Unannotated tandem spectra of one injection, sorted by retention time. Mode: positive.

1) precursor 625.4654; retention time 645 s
106.9504 -- 5
149.1321 -- 5
163.9088 -- 5
226.9409 -- 4
282.3434 -- 5
287.0786 -- 4
298.9201 -- 4
301.2232 -- 6
311.2993 -- 4
330.2881 -- 9
331.2949 -- 4
352.8954 -- 5
395.4745 -- 5
399.3947 -- 4
420.8887 -- 8
482.3827 -- 5
484.3363 -- 4
520.5632 -- 8
529.4814 -- 6
538.5116 -- 6
558.4655 -- 4
584.8650 -- 5
588.4226 -- 7
604.7318 -- 6
605.4907 -- 5
621.8942 -- 6
622.4396 -- 6
625.4614 -- 100

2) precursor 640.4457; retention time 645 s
123.0463 -- 7
173.1501 -- 6
176.0403 -- 7
204.0714 -- 6
226.9505 -- 7
228.0222 -- 13
229.0355 -- 6
301.7139 -- 7
305.1775 -- 6
311.2853 -- 6
333.2013 -- 6
364.2619 -- 6
371.1698 -- 6
417.7546 -- 6
465.0129 -- 6
496.5477 -- 7
506.3152 -- 10
507.1413 -- 7
543.6552 -- 6
574.4874 -- 7
599.4707 -- 15
600.4721 -- 7
619.4051 -- 9
629.4714 -- 8
637.2602 -- 6
638.4254 -- 6
638.5654 -- 8
640.4422 -- 100

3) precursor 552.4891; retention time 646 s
107.0824 -- 2
158.9639 -- 1
159.1184 -- 1
189.1619 -- 1
203.1782 -- 3
226.9488 -- 2
228.0226 -- 2
228.1452 -- 1
247.8314 -- 1
272.2753 -- 1
282.2530 -- 3
285.2677 -- 2
294.2544 -- 1
313.2592 -- 2
330.2906 -- 6
331.2895 -- 3
332.2984 -- 2
482.4295 -- 2
503.3351 -- 1
506.3200 -- 19
507.3227 -- 5
508.3358 -- 2
549.3044 -- 1
549.4352 -- 2
550.4703 -- 2
550.6310 -- 3
550.7015 -- 4
552.4881 -- 100

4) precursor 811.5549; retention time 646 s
185.0433 -- 10
226.9538 -- 7
227.0509 -- 9
301.0911 -- 17
315.1046 -- 9
343.1289 -- 9
373.1085 -- 12
385.1849 -- 8
413.2123 -- 16
425.1790 -- 7
497.3076 -- 23
498.3066 -- 7
541.3193 -- 7
569.3307 -- 41
570.3292 -- 20
583.3489 -- 7
611.3746 -- 14
626.3995 -- 8
669.4671 -- 10
679.4143 -- 8
681.4035 -- 8
697.4376 -- 12
707.4536 -- 8
793.5444 -- 11
808.5417 -- 9
809.5328 -- 23
810.0314 -- 7
811.5508 -- 100

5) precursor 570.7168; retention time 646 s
226.9553 -- 2
226.9832 -- 2
244.1691 -- 3
247.8220 -- 3
291.0959 -- 2
305.8633 -- 3
325.2125 -- 2
331.2285 -- 3
345.2285 -- 3
351.2155 -- 3
383.9320 -- 3
402.9352 -- 3
438.2928 -- 2
438.7846 -- 2
506.3183 -- 3
510.9366 -- 3
550.3124 -- 2
551.3260 -- 3
551.3629 -- 2
553.4124 -- 2
565.3404 -- 2
567.4056 -- 3
567.5013 -- 6
568.5025 -- 3
570.7167 -- 100

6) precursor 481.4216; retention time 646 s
72.0364 -- 7
206.0417 -- 19
242.2856 -- 10
271.3172 -- 7
280.9077 -- 9
318.0184 -- 7
441.1222 -- 8
441.2951 -- 40
442.3007 -- 13
479.0409 -- 7
479.4066 -- 28
481.4220 -- 100

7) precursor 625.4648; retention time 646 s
149.0449 -- 9
189.1659 -- 8
247.1989 -- 7
266.2530 -- 7
282.3138 -- 7
311.2929 -- 15
321.1708 -- 8
330.2845 -- 16
340.3589 -- 11
352.9035 -- 13
362.9304 -- 7
420.7849 -- 8
536.4776 -- 7
537.6445 -- 7
557.5450 -- 7
558.4806 -- 9
560.4908 -- 10
562.4951 -- 7
563.5283 -- 9
566.5268 -- 8
571.0572 -- 10
609.4652 -- 7
619.4061 -- 7
621.4536 -- 9
622.4788 -- 8
622.6074 -- 7
623.5632 -- 9
625.4705 -- 100

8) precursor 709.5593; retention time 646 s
226.9521 -- 9
228.0197 -- 8
313.2766 -- 4
336.9252 -- 4
337.3382 -- 3
339.2820 -- 4
340.1588 -- 4
350.8762 -- 3
429.2892 -- 4
441.1266 -- 4
459.2761 -- 3
478.2745 -- 4
487.4500 -- 4
494.5588 -- 3
495.5645 -- 4
504.7650 -- 3
506.3223 -- 3
512.2331 -- 4
525.5712 -- 3
560.5073 -- 4
574.4725 -- 3
628.5190 -- 3
637.4371 -- 3
639.7557 -- 4
667.8511 -- 3
706.5973 -- 6
707.4912 -- 5
709.5575 -- 100

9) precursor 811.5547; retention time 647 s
185.0446 -- 5
301.0881 -- 8
315.1049 -- 12
360.1133 -- 4
373.1100 -- 12
374.1113 -- 4
401.1414 -- 4
413.2161 -- 10
497.3113 -- 13
499.2500 -- 5
569.3298 -- 22
570.3362 -- 6
583.3392 -- 10
611.3806 -- 7
625.3943 -- 7
651.4469 -- 5
667.4540 -- 7
681.4199 -- 5
682.4247 -- 4
697.4419 -- 5
721.4430 -- 6
723.4613 -- 4
793.5520 -- 6
794.5586 -- 5
807.5847 -- 4
808.5955 -- 5
809.5359 -- 9
811.5541 -- 100

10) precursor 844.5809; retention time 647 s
185.0281 -- 1
252.0164 -- 1
254.2076 -- 1
301.2170 -- 1
310.9140 -- 1
342.1111 -- 1
569.3372 -- 1
709.5602 -- 5
710.5634 -- 2
711.5583 -- 2
767.3050 -- 1
777.7436 -- 1
778.5912 -- 2
793.8618 -- 2
816.5309 -- 2
835.9131 -- 2
836.3793 -- 2
837.7095 -- 2
840.5461 -- 1
840.7144 -- 2
841.6568 -- 2
841.7235 -- 2
842.1014 -- 4
842.6061 -- 5
842.7314 -- 2
844.5803 -- 100

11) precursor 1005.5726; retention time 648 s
219.2099 -- 5
249.1588 -- 5
462.1387 -- 5
465.4131 -- 6
472.0968 -- 5
482.8299 -- 6
529.2832 -- 6
569.3657 -- 5
578.5034 -- 9
609.3723 -- 5
657.3407 -- 8
658.3241 -- 5
662.4209 -- 7
697.3704 -- 5
719.3264 -- 5
734.4584 -- 6
797.5176 -- 6
798.5336 -- 5
811.5575 -- 5
935.3270 -- 6
937.3917 -- 6
937.5850 -- 100
938.5869 -- 69
939.5901 -- 32
943.7635 -- 5
943.8132 -- 5
960.5649 -- 11
1005.5778 -- 12

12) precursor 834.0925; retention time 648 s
215.1359 -- 48
226.9531 -- 100
329.0965 -- 33
331.2159 -- 76
332.2510 -- 35
360.2408 -- 57
385.1844 -- 33
398.2758 -- 32
413.2155 -- 82
418.3029 -- 32
447.2828 -- 38
447.3246 -- 33
485.2309 -- 33
515.4132 -- 32
555.3120 -- 40
566.3398 -- 32
566.8840 -- 45
582.3491 -- 36
595.3453 -- 53
596.3519 -- 34
702.8652 -- 41
711.4631 -- 36
723.4706 -- 42
774.5331 -- 32
801.0133 -- 32
820.5453 -- 46
830.5318 -- 41
834.0859 -- 34

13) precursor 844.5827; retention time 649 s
226.9524 -- 2
233.1753 -- 1
265.1893 -- 1
273.1895 -- 1
320.0702 -- 1
362.9361 -- 1
429.3267 -- 2
505.8440 -- 1
552.4979 -- 1
679.4752 -- 1
709.5595 -- 4
710.5645 -- 3
815.5594 -- 1
816.0654 -- 2
838.2046 -- 1
840.5924 -- 1
840.7100 -- 2
841.4551 -- 2
841.7169 -- 1
842.1154 -- 2
842.6081 -- 4
842.8506 -- 1
842.9316 -- 1
844.5807 -- 100

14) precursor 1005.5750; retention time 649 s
216.9381 -- 4
226.9551 -- 6
362.9246 -- 6
421.1306 -- 4
465.4239 -- 5
493.2242 -- 4
554.5141 -- 4
590.5266 -- 5
657.3448 -- 10
683.3601 -- 8
797.5167 -- 9
798.5237 -- 4
819.5516 -- 6
862.2370 -- 12
885.3106 -- 4
937.5843 -- 100
938.5887 -- 59
939.5939 -- 35
940.6034 -- 4
955.4822 -- 5
959.5944 -- 7
1005.5813 -- 6

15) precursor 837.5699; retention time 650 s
186.1239 -- 5
215.1459 -- 4
226.9513 -- 14
233.1721 -- 4
244.1658 -- 7
273.1857 -- 5
291.2180 -- 4
315.1045 -- 6
362.9209 -- 6
413.2130 -- 8
430.9116 -- 7
523.3206 -- 10
525.2581 -- 4
566.8871 -- 12
595.3463 -- 18
596.3441 -- 9
634.8801 -- 4
637.3914 -- 5
651.4131 -- 6
652.4110 -- 5
693.4475 -- 4
694.4652 -- 5
702.8650 -- 9
800.5173 -- 4
819.5628 -- 5
820.5681 -- 4
835.5544 -- 6
837.5651 -- 100

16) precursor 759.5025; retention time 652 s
111.0272 -- 7
151.1102 -- 6
158.9554 -- 7
165.1320 -- 7
200.0968 -- 7
226.9512 -- 10
257.9243 -- 6
297.2405 -- 6
320.1483 -- 7
333.1259 -- 7
406.9367 -- 7
430.9131 -- 11
472.8972 -- 7
488.8021 -- 7
495.2953 -- 21
495.3434 -- 7
496.2927 -- 7
506.2690 -- 12
571.0387 -- 8
627.5620 -- 8
692.9730 -- 8
694.1313 -- 7
716.4948 -- 9
749.9387 -- 7
756.5044 -- 7
756.6266 -- 9
757.5788 -- 9
759.5018 -- 100

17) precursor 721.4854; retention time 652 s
158.9624 -- 21
164.0953 -- 8
181.1233 -- 9
200.9507 -- 8
209.1855 -- 16
226.9504 -- 14
245.1101 -- 9
249.9134 -- 8
250.2564 -- 8
301.1342 -- 9
311.2610 -- 11
312.2631 -- 8
370.2894 -- 9
439.2103 -- 8
442.1433 -- 9
467.2561 -- 15
495.3089 -- 20
496.2955 -- 11
497.3255 -- 9
521.3051 -- 12
586.3018 -- 8
685.4340 -- 13
686.4578 -- 9
718.8162 -- 9
719.4937 -- 33
719.5858 -- 9
719.9850 -- 20
721.4855 -- 100

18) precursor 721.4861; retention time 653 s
145.0530 -- 6
185.0388 -- 6
200.9590 -- 6
226.9489 -- 8
249.1932 -- 6
257.2097 -- 9
312.2594 -- 7
330.2982 -- 6
441.2380 -- 7
442.1304 -- 6
446.8867 -- 8
448.0215 -- 6
467.2555 -- 12
468.2926 -- 6
494.5593 -- 6
495.2982 -- 8
508.5775 -- 8
524.8278 -- 6
538.5172 -- 6
571.7186 -- 8
593.5476 -- 6
603.4219 -- 7
641.4434 -- 6
685.4377 -- 14
718.4849 -- 6
718.8196 -- 11
719.4911 -- 29
721.4861 -- 100

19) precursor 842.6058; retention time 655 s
117.0907 -- 31
186.1311 -- 31
226.9484 -- 38
321.3129 -- 26
424.4854 -- 27
430.9121 -- 43
432.1923 -- 27
437.1839 -- 36
447.2962 -- 32
471.1057 -- 33
487.8138 -- 29
525.3375 -- 29
702.8687 -- 44
706.5702 -- 36
720.2428 -- 33
725.4762 -- 34
735.4638 -- 33
736.4606 -- 60
737.4716 -- 66
774.5209 -- 42
790.5041 -- 28
796.7896 -- 29
838.5590 -- 81
839.5753 -- 77
839.6523 -- 73
839.7216 -- 46
840.7140 -- 34
842.6068 -- 100

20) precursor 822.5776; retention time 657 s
158.9603 -- 31
175.1307 -- 18
226.9572 -- 23
269.0695 -- 18
271.9929 -- 23
331.1813 -- 20
352.9034 -- 18
367.2695 -- 22
389.2343 -- 20
404.2467 -- 19
425.3395 -- 26
447.3980 -- 21
539.3195 -- 36
566.5145 -- 19
574.1623 -- 23
630.1616 -- 18
675.3298 -- 18
684.0835 -- 18
794.0573 -- 19
801.6016 -- 21
804.5233 -- 23
804.9185 -- 23
818.5615 -- 27
818.8636 -- 29
819.5496 -- 71
819.9460 -- 29
820.5455 -- 25
822.5771 -- 100

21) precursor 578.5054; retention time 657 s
119.1048 -- 1
121.1057 -- 1
133.0949 -- 1
161.1299 -- 1
163.1491 -- 1
187.1541 -- 1
201.1660 -- 1
202.1592 -- 1
215.1772 -- 1
274.2332 -- 1
308.2696 -- 2
309.2770 -- 1
320.2677 -- 1
322.2820 -- 1
330.2921 -- 5
331.2943 -- 2
441.2791 -- 1
446.2586 -- 1
509.4807 -- 1
541.4593 -- 1
549.4377 -- 1
575.7238 -- 1
576.0411 -- 1
576.3326 -- 1
576.3978 -- 1
576.4879 -- 2
576.8269 -- 1
578.5059 -- 100

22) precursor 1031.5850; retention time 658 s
226.9499 -- 15
252.8798 -- 8
260.1186 -- 8
284.1665 -- 10
289.1131 -- 11
313.2825 -- 9
314.9702 -- 9
430.9182 -- 9
482.4497 -- 8
485.4226 -- 9
555.5314 -- 8
578.5081 -- 9
581.3391 -- 8
594.5088 -- 9
647.4517 -- 9
683.3685 -- 14
684.3720 -- 9
772.7510 -- 9
963.6042 -- 100
964.6057 -- 75
965.6085 -- 32
966.6116 -- 15
985.5707 -- 19
986.5815 -- 9
987.5820 -- 13
1027.4369 -- 9
1028.7103 -- 12
1028.7963 -- 11

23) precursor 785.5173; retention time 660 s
67.0708 -- 4
125.0905 -- 3
160.0689 -- 3
226.9510 -- 13
336.2513 -- 3
362.9341 -- 4
430.9166 -- 5
490.3130 -- 3
507.2904 -- 4
509.2975 -- 3
514.8747 -- 5
519.2915 -- 3
520.2971 -- 3
521.3035 -- 8
537.2803 -- 3
542.3391 -- 3
566.8901 -- 3
579.2770 -- 3
721.4622 -- 3
752.3384 -- 3
775.9903 -- 3
781.3220 -- 3
782.6668 -- 4
783.5381 -- 4
783.5915 -- 7
783.6261 -- 4
783.6711 -- 4
785.5165 -- 100

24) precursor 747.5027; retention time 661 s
135.0143 -- 3
186.1261 -- 3
191.1778 -- 3
226.9536 -- 4
243.0865 -- 3
311.2594 -- 3
355.0755 -- 3
467.2590 -- 15
468.2636 -- 3
469.2784 -- 4
493.2733 -- 4
495.2928 -- 11
521.3096 -- 7
522.3044 -- 4
523.3130 -- 4
605.5753 -- 3
608.4291 -- 4
668.2815 -- 4
702.9631 -- 4
709.3746 -- 9
710.3670 -- 9
711.3796 -- 4
743.5432 -- 4
743.5894 -- 4
744.3784 -- 3
744.5663 -- 6
745.5743 -- 7
747.5014 -- 100

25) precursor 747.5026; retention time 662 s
217.2106 -- 1
226.9517 -- 3
237.2183 -- 1
243.0830 -- 1
309.2387 -- 1
311.2574 -- 1
341.1877 -- 1
430.9172 -- 1
457.8444 -- 1
467.2634 -- 2
467.3628 -- 1
468.2739 -- 1
473.3105 -- 1
493.2758 -- 4
494.2840 -- 1
494.5734 -- 1
495.2917 -- 7
496.3004 -- 1
497.3016 -- 1
521.3115 -- 3
522.3085 -- 1
585.5068 -- 1
709.3842 -- 1
710.3788 -- 1
711.3755 -- 1
743.5618 -- 1
745.5660 -- 1
747.5030 -- 100

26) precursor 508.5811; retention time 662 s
155.1765 -- 5
189.1223 -- 5
226.9444 -- 5
235.1334 -- 5
238.2536 -- 4
240.9043 -- 5
250.2533 -- 15
251.2571 -- 4
268.2592 -- 5
278.1825 -- 5
305.8566 -- 6
306.9101 -- 5
333.2457 -- 4
369.3172 -- 5
371.1621 -- 5
401.3670 -- 4
441.3025 -- 8
451.7916 -- 4
471.1026 -- 5
471.7898 -- 4
476.2400 -- 4
478.4724 -- 10
478.7277 -- 5
490.4659 -- 4
506.4161 -- 4
506.5672 -- 6
507.0036 -- 6
508.5817 -- 100

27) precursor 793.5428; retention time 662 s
92.0551 -- 7
319.2283 -- 9
324.2531 -- 7
342.2804 -- 8
372.2528 -- 7
497.1567 -- 8
497.3005 -- 17
498.3114 -- 7
523.3356 -- 7
535.2985 -- 7
536.7961 -- 9
537.3096 -- 12
537.3681 -- 7
543.3224 -- 7
554.4951 -- 7
555.3200 -- 7
555.5170 -- 7
560.8682 -- 7
581.8716 -- 8
592.8306 -- 8
630.4870 -- 8
709.4849 -- 7
748.3751 -- 7
770.5391 -- 7
779.5374 -- 7
790.4824 -- 10
791.5361 -- 22
793.5460 -- 100

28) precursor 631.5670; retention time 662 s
107.9720 -- 7
133.0971 -- 7
158.9669 -- 20
177.0536 -- 6
189.0812 -- 9
226.9529 -- 21
275.1336 -- 7
293.2802 -- 13
313.2746 -- 8
357.7848 -- 8
362.9272 -- 13
374.2038 -- 7
430.9116 -- 19
505.4318 -- 7
544.3806 -- 7
561.8302 -- 6
562.3304 -- 8
562.5082 -- 100
563.5128 -- 40
564.5227 -- 22
565.5195 -- 24
590.0909 -- 9
599.3615 -- 6
628.3948 -- 6
628.9188 -- 7
629.4739 -- 14
629.5260 -- 9
631.5720 -- 46

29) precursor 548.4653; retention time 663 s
137.1085 -- 1
149.1301 -- 1
158.9680 -- 1
178.9922 -- 1
207.1026 -- 1
257.2631 -- 1
259.0251 -- 1
282.3108 -- 1
296.9422 -- 1
313.2734 -- 1
321.1997 -- 1
323.1753 -- 1
330.2899 -- 2
353.1918 -- 1
444.4650 -- 1
449.0715 -- 1
463.9851 -- 1
470.7314 -- 1
471.9888 -- 1
479.4002 -- 1
481.4205 -- 1
544.4412 -- 1
545.2420 -- 1
545.4352 -- 2
546.3676 -- 2
546.4579 -- 1
546.5190 -- 1
548.4653 -- 100

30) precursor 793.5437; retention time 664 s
134.0979 -- 5
226.9505 -- 5
242.9276 -- 5
266.9780 -- 5
313.2779 -- 6
319.2227 -- 12
320.2267 -- 5
322.2314 -- 5
340.2913 -- 6
443.3579 -- 5
448.1693 -- 5
497.3068 -- 20
498.3061 -- 7
524.8301 -- 6
539.3032 -- 8
540.3251 -- 7
553.4785 -- 6
554.4997 -- 6
592.8056 -- 9
625.4398 -- 5
645.5386 -- 5
670.5085 -- 5
702.8527 -- 7
724.5352 -- 5
734.4370 -- 6
772.5461 -- 5
791.5247 -- 16
793.5435 -- 100

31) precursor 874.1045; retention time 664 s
149.1301 -- 17
158.9631 -- 14
226.9509 -- 32
294.9392 -- 15
325.7242 -- 17
344.2016 -- 16
361.7488 -- 15
370.2588 -- 16
378.3411 -- 17
533.1964 -- 15
602.5330 -- 15
635.3040 -- 20
670.8641 -- 15
751.7276 -- 15
807.5668 -- 15
809.5734 -- 16
811.5406 -- 15
811.5930 -- 20
812.5628 -- 16
815.2122 -- 15
844.5477 -- 18
844.5880 -- 29
845.0563 -- 15
845.0934 -- 16
871.1133 -- 18
871.6190 -- 23
872.5845 -- 32
874.1003 -- 100

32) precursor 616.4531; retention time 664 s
226.9445 -- 6
234.1457 -- 6
246.2301 -- 5
308.2736 -- 6
311.1774 -- 7
315.1609 -- 6
333.2676 -- 6
341.2723 -- 7
360.1757 -- 6
431.0482 -- 5
445.4432 -- 6
457.4528 -- 6
544.4737 -- 6
548.3619 -- 5
548.4675 -- 100
549.4679 -- 51
550.4942 -- 7
569.4181 -- 5
571.4547 -- 5
583.8580 -- 5
589.4965 -- 5
590.4010 -- 7
599.5001 -- 5
600.4683 -- 5
613.3990 -- 7
613.4947 -- 8
613.5811 -- 12
614.4191 -- 8

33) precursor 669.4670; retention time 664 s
121.1071 -- 12
133.0765 -- 12
158.9622 -- 19
226.9510 -- 44
232.0915 -- 13
232.1915 -- 12
272.1968 -- 12
283.2556 -- 16
338.8683 -- 12
342.1884 -- 12
362.9248 -- 30
384.3810 -- 11
420.8735 -- 11
431.9288 -- 17
498.8936 -- 11
548.4677 -- 13
578.3890 -- 14
599.4844 -- 16
624.6785 -- 12
658.4826 -- 14
663.6767 -- 12
665.4622 -- 12
666.5134 -- 20
666.6230 -- 16
667.4023 -- 19
667.5211 -- 22
667.5640 -- 21
669.4652 -- 100

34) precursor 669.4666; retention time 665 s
145.1014 -- 9
158.9643 -- 8
169.0505 -- 8
195.9270 -- 11
226.9524 -- 26
236.1329 -- 11
259.1665 -- 8
305.1649 -- 10
339.2537 -- 8
344.2871 -- 10
362.9265 -- 15
430.9090 -- 15
448.3092 -- 8
462.4092 -- 9
498.9003 -- 12
532.8434 -- 8
537.4585 -- 9
566.8858 -- 12
599.4625 -- 21
600.5474 -- 9
600.8644 -- 9
603.4285 -- 9
604.5291 -- 9
623.4515 -- 10
625.4957 -- 8
660.8403 -- 9
666.5083 -- 8
669.4664 -- 100

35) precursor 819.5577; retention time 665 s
158.9646 -- 10
170.1132 -- 9
226.9502 -- 14
234.1796 -- 7
235.1614 -- 7
243.0894 -- 7
250.0806 -- 7
263.2388 -- 7
273.1931 -- 9
284.9089 -- 7
294.9394 -- 15
319.2201 -- 8
328.1396 -- 6
378.8297 -- 7
400.2589 -- 7
430.9168 -- 19
458.6634 -- 10
471.4363 -- 6
537.3042 -- 7
547.1716 -- 7
624.8090 -- 7
713.0002 -- 6
747.5090 -- 8
759.3278 -- 6
815.5149 -- 7
816.0777 -- 7
816.6086 -- 9
819.5590 -- 100

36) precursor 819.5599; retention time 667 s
158.9639 -- 13
184.8849 -- 7
255.1404 -- 9
277.1813 -- 6
319.2299 -- 6
339.2797 -- 6
343.2610 -- 6
361.2307 -- 6
368.2780 -- 7
476.3362 -- 7
523.1887 -- 7
523.3242 -- 14
524.3260 -- 12
537.3050 -- 18
547.2504 -- 7
551.3179 -- 6
580.5529 -- 6
585.5269 -- 6
618.4716 -- 8
657.5035 -- 7
686.9825 -- 6
747.5034 -- 13
748.5090 -- 9
749.5092 -- 12
753.6089 -- 9
817.5417 -- 13
817.6528 -- 9
819.5636 -- 100

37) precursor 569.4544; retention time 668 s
105.0673 -- 6
149.1323 -- 7
158.9613 -- 11
226.9521 -- 35
233.2174 -- 7
235.1362 -- 9
271.2482 -- 8
282.3371 -- 6
293.9620 -- 7
294.9340 -- 9
309.2664 -- 7
313.1638 -- 6
330.2872 -- 8
332.3050 -- 6
362.9261 -- 24
379.2004 -- 6
379.3128 -- 6
406.2900 -- 7
430.9197 -- 9
432.9198 -- 7
437.9885 -- 7
450.3919 -- 7
477.2129 -- 6
495.2498 -- 6
554.4380 -- 6
566.5009 -- 27
567.5122 -- 27
569.4548 -- 100

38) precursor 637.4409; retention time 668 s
136.0499 -- 5
158.9624 -- 5
212.0987 -- 5
226.9506 -- 6
294.9422 -- 5
301.1511 -- 4
330.2901 -- 10
331.2971 -- 8
362.9305 -- 8
368.2618 -- 4
430.9105 -- 10
549.4722 -- 4
564.5287 -- 6
565.5275 -- 7
569.4534 -- 100
570.4531 -- 58
571.4565 -- 14
572.4716 -- 4
590.0854 -- 6
590.3936 -- 4
593.4697 -- 5
620.4366 -- 4
634.4891 -- 6
634.5259 -- 5
635.4492 -- 4
635.5417 -- 5
635.8951 -- 5
637.4460 -- 6

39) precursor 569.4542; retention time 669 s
137.1062 -- 2
186.1534 -- 2
224.2094 -- 2
226.9496 -- 11
255.2941 -- 2
285.2042 -- 2
288.2846 -- 2
295.9588 -- 2
362.9299 -- 9
430.9121 -- 8
431.9099 -- 2
438.1350 -- 2
454.9576 -- 2
529.4595 -- 3
549.4265 -- 2
566.5023 -- 6
566.6184 -- 2
567.4314 -- 2
567.5103 -- 9
567.6253 -- 2
569.4537 -- 100

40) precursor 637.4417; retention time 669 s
158.9656 -- 7
226.9534 -- 13
305.3070 -- 4
317.2420 -- 4
362.9276 -- 10
430.9175 -- 5
431.9132 -- 7
458.9612 -- 4
564.5255 -- 9
565.5237 -- 4
569.4545 -- 100
570.4583 -- 26
571.4648 -- 12
590.0671 -- 6
591.4361 -- 5
592.4304 -- 4
610.4688 -- 6
634.4241 -- 4
634.5032 -- 4
634.5717 -- 5
634.6959 -- 4

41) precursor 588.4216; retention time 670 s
155.0651 -- 37
158.9655 -- 39
177.1623 -- 33
179.1787 -- 42
184.8902 -- 35
191.1725 -- 41
255.7809 -- 40
262.0611 -- 37
264.0783 -- 45
291.2287 -- 36
302.2115 -- 50
308.1130 -- 33
380.2405 -- 41
389.2546 -- 44
459.3066 -- 37
487.8506 -- 34
514.7685 -- 50
525.3210 -- 40
539.8720 -- 41
550.3646 -- 36
562.3591 -- 36
564.6505 -- 42
571.4743 -- 59
584.8060 -- 67
585.4622 -- 35
586.5079 -- 43
588.4160 -- 100

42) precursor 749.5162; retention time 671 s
135.1164 -- 5
145.1037 -- 5
220.2074 -- 5
221.1505 -- 5
223.1291 -- 5
226.9533 -- 5
233.2211 -- 5
283.1712 -- 5
306.2018 -- 5
311.2598 -- 11
330.2881 -- 5
362.9351 -- 6
469.2758 -- 7
494.5605 -- 6
495.2984 -- 5
521.2968 -- 11
589.5231 -- 5
659.4645 -- 5
709.3764 -- 5
712.3889 -- 13
730.8501 -- 6
733.5352 -- 10
746.6180 -- 9
746.8419 -- 10
747.5156 -- 20
747.8523 -- 9
747.8936 -- 7
749.5172 -- 100

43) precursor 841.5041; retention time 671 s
226.9533 -- 7
493.2877 -- 5
495.2913 -- 10
519.2957 -- 5
773.5182 -- 100
774.5208 -- 41
775.5229 -- 13
839.5483 -- 6

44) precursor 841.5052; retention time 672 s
495.2929 -- 13
496.2948 -- 4
519.2960 -- 6
773.5153 -- 100
774.5182 -- 45
775.5203 -- 16
795.4979 -- 6
796.4929 -- 5

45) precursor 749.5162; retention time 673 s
109.0998 -- 16
121.0981 -- 9
157.0963 -- 12
219.0888 -- 9
243.2189 -- 11
249.1428 -- 10
261.2177 -- 15
311.2569 -- 25
335.2572 -- 35
345.2395 -- 13
357.2538 -- 9
381.2690 -- 9
409.2722 -- 10
479.2956 -- 15
494.5901 -- 12
495.2962 -- 12
571.4678 -- 23
589.4824 -- 26
604.5173 -- 10
697.4983 -- 11
709.3799 -- 16
716.5258 -- 15
733.5209 -- 14
746.6146 -- 9
746.8496 -- 12
747.5004 -- 31
747.6114 -- 14
749.5121 -- 100

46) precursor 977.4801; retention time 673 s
123.1127 -- 6
259.1849 -- 5
261.1335 -- 6
300.2020 -- 5
323.1960 -- 5
362.9303 -- 5
407.2414 -- 5
430.9113 -- 8
457.2010 -- 5
481.4221 -- 8
495.2985 -- 8
519.2996 -- 8
520.2924 -- 7
535.2800 -- 11
560.2927 -- 7
562.5186 -- 6
633.9243 -- 5
773.5164 -- 100
773.8677 -- 5
774.5195 -- 43
775.5317 -- 18
795.5012 -- 26
796.5040 -- 7
841.5000 -- 7
931.4689 -- 18
932.4657 -- 6
933.4800 -- 6
974.7196 -- 6

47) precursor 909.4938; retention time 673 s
226.9502 -- 5
495.2950 -- 10
519.2913 -- 6
773.5173 -- 100
774.5195 -- 48
775.5242 -- 15
776.5389 -- 6
873.5958 -- 6
874.1003 -- 5
875.0923 -- 4

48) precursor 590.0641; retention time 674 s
97.1004 -- 1
107.0858 -- 1
117.0906 -- 1
173.1353 -- 1
207.2050 -- 1
261.2223 -- 1
262.2274 -- 1
273.1871 -- 1
305.8673 -- 1
311.2572 -- 4
312.2568 -- 2
317.2491 -- 1
321.2390 -- 1
323.2539 -- 1
335.2587 -- 5
335.3057 -- 1
336.2552 -- 1
355.3025 -- 1
496.3199 -- 1
530.3899 -- 1
571.4716 -- 8
572.4730 -- 1
587.4172 -- 1
587.5028 -- 1
588.4154 -- 1
588.4774 -- 1
590.0637 -- 100

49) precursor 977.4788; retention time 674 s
158.9679 -- 8
193.1140 -- 7
226.8027 -- 8
226.9497 -- 21
299.0642 -- 12
299.1844 -- 7
362.9239 -- 7
460.2906 -- 8
471.1270 -- 8
473.3328 -- 8
494.5547 -- 7
495.2912 -- 35
496.2969 -- 7
520.2903 -- 9
559.2822 -- 15
703.4677 -- 8
770.8569 -- 8
773.5149 -- 100
774.5157 -- 70
774.7964 -- 7
775.5355 -- 14
775.5999 -- 8
795.4885 -- 11
796.5052 -- 7
817.5294 -- 7
841.5085 -- 14
931.4762 -- 41
932.4708 -- 13

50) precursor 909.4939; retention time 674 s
226.9500 -- 5
494.5680 -- 4
495.2894 -- 13
496.2942 -- 7
634.8895 -- 4
773.5154 -- 100
774.5184 -- 54
775.5226 -- 15
873.6002 -- 9
874.0912 -- 14
874.6052 -- 8
875.1019 -- 4

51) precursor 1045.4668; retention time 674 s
216.9225 -- 7
226.9535 -- 9
301.0813 -- 9
362.9240 -- 7
430.9059 -- 7
485.3593 -- 7
494.5693 -- 7
495.2877 -- 9
496.2901 -- 12
519.2875 -- 8
559.2859 -- 10
560.2852 -- 8
588.2676 -- 7
748.3018 -- 7
773.5106 -- 100
774.5193 -- 30
775.5232 -- 21
775.5687 -- 11
795.4954 -- 10
797.5097 -- 8
864.4714 -- 10
874.5912 -- 7
931.4638 -- 10
999.4592 -- 8
1000.4528 -- 10
1001.4609 -- 10
1043.5616 -- 8
1043.7025 -- 8

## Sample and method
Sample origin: Cyanobacteria
Acquired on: maXis
Preparation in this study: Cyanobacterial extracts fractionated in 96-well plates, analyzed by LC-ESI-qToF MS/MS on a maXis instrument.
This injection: method: LC-ESI-qToF MS/MS, maXis
Project: Cyanobacteria
